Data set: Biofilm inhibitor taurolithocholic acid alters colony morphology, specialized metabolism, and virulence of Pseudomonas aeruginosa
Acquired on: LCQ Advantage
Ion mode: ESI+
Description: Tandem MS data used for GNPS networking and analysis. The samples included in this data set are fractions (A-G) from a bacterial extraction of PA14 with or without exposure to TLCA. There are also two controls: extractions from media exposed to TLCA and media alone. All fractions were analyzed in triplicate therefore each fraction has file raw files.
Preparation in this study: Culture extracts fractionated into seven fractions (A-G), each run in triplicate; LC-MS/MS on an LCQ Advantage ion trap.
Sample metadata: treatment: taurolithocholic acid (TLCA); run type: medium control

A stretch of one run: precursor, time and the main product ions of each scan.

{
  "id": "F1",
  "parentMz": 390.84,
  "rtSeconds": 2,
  "mzs": [112.64, 148.90, 166.68, 260.28, 278.65],
  "intensities": [4, 100, 44, 20, 65]
}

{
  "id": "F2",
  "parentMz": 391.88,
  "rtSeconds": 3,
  "mzs": [112.61, 148.89, 166.68, 259.07, 259.71, 260.44, 278.62, 358.83],
  "intensities": [6, 92, 38, 4, 4, 44, 100, 3]
}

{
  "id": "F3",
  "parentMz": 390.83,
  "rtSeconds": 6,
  "mzs": [112.49, 148.90, 166.63, 260.34, 278.62],
  "intensities": [4, 100, 51, 22, 83]
}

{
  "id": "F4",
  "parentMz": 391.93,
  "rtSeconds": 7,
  "mzs": [112.63, 148.89, 166.68, 259.45, 260.43, 277.67, 278.64],
  "intensities": [6, 83, 43, 4, 52, 4, 100]
}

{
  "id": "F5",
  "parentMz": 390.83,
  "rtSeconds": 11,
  "mzs": [112.71, 148.89, 166.66, 259.05, 259.79, 260.43, 277.95, 278.67],
  "intensities": [4, 100, 48, 3, 2, 16, 2, 74]
}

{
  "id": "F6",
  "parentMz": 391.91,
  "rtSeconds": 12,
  "mzs": [112.48, 148.89, 166.00, 166.69, 259.49, 260.37, 278.64],
  "intensities": [5, 75, 3, 38, 3, 43, 100]
}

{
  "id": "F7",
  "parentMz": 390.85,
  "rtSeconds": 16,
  "mzs": [148.91, 166.69, 259.59, 260.41, 278.66],
  "intensities": [100, 45, 2, 18, 65]
}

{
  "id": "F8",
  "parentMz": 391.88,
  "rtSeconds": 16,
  "mzs": [112.51, 148.89, 166.67, 258.03, 258.95, 259.55, 260.41, 278.66],
  "intensities": [6, 98, 38, 3, 4, 3, 52, 100]
}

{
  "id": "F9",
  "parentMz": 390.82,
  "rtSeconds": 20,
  "mzs": [112.54, 148.89, 149.53, 166.67, 259.74, 260.45, 278.64],
  "intensities": [5, 100, 3, 48, 3, 19, 74]
}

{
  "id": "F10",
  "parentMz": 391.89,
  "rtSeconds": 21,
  "mzs": [112.55, 148.90, 166.68, 259.26, 260.38, 277.69, 278.68],
  "intensities": [7, 82, 35, 4, 42, 3, 100]
}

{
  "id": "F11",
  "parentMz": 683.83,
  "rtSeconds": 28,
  "mzs": [268.82, 284.56, 298.52, 340.83, 354.82, 357.38, 358.47, 428.73],
  "intensities": [2, 4, 2, 3, 13, 2, 47, 100]
}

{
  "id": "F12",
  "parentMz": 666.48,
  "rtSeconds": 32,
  "mzs": [243.51, 254.90, 440.58, 457.88, 491.20, 564.23, 578.11, 638.55, 648.22, 666.79],
  "intensities": [9, 6, 6, 14, 6, 7, 16, 15, 15, 100]
}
